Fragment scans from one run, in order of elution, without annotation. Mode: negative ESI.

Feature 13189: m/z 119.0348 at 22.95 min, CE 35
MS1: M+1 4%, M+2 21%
strong (>30%): 59.0135

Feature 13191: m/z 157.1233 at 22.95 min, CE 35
strong (>30%): 59.0135

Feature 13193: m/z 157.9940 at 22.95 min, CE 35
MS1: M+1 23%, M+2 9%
strong (>30%): 59.0135
medium (5-30%): 60.0168

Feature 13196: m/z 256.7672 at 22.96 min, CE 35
strong (>30%): 108.9016 59.0135
medium (5-30%): 203.7780 150.1642 65.8869 230.2188 99.0455 192.1596 83.0303

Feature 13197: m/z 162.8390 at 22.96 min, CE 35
strong (>30%): 61.9879 162.8386
medium (5-30%): 80.9188 115.1333 63.0024 78.0652

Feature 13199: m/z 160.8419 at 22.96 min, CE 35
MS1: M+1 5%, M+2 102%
strong (>30%): 160.8417 59.0134 55.3366 127.4313 129.9883

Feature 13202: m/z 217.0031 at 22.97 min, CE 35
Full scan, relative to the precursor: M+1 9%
strong (>30%): 59.0135
medium (5-30%): 174.9918 103.8841 96.9021

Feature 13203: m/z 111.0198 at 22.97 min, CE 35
strong (>30%): 85.0263 58.5793 104.7402 53.5984 63.1352 68.3524 59.4770 96.5186

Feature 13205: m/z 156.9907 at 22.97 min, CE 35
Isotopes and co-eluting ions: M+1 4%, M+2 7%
strong (>30%): 59.0135

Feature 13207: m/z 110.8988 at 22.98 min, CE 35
strong (>30%): 53.3593 67.5325 65.5381 51.0886 65.9981

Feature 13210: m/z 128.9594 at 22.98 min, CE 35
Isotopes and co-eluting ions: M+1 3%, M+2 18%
strong (>30%): 124.4149 53.5788 97.9654 54.2828 95.8272 96.6828

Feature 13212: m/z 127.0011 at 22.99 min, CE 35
strong (>30%): 59.0135
medium (5-30%): 86.0348 70.0197 66.0724

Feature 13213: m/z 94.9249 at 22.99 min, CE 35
strong (>30%): 76.9696 61.2033 69.1371

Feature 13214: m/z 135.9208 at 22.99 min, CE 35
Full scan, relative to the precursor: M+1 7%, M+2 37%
strong (>30%): 61.9880
medium (5-30%): 70.2386 110.5188 115.3920 97.1492 50.8686 54.5027 83.9573 54.5906

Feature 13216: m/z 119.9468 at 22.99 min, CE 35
strong (>30%): 59.0135
medium (5-30%): 60.0168

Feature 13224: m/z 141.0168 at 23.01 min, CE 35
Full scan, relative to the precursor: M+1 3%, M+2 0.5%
strong (>30%): 59.0135

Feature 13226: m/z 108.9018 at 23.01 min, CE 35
strong (>30%): 74.8638 54.5193 103.1146 76.2428 75.4057 90.7189

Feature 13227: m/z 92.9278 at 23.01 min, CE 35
strong (>30%): 59.0134 65.0141 51.0733 80.1132

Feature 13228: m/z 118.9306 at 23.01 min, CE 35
strong (>30%): 59.0135

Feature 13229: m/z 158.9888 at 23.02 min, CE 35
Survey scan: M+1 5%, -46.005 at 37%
strong (>30%): 59.0135
weak (<5%): 61.0177 60.0168

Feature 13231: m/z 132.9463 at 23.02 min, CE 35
strong (>30%): 59.0134 58.6503 108.9842
medium (5-30%): 119.0833 106.1704 60.3703 104.4045 62.2592 66.1466 61.1736

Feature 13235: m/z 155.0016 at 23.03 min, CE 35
strong (>30%): 59.0135

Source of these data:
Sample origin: Vibrio cholerae
Mass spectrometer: Thermo Fusion Orbitrap
Strain: N16961 background
Method: hilic neg
Material: bacterial cells
Run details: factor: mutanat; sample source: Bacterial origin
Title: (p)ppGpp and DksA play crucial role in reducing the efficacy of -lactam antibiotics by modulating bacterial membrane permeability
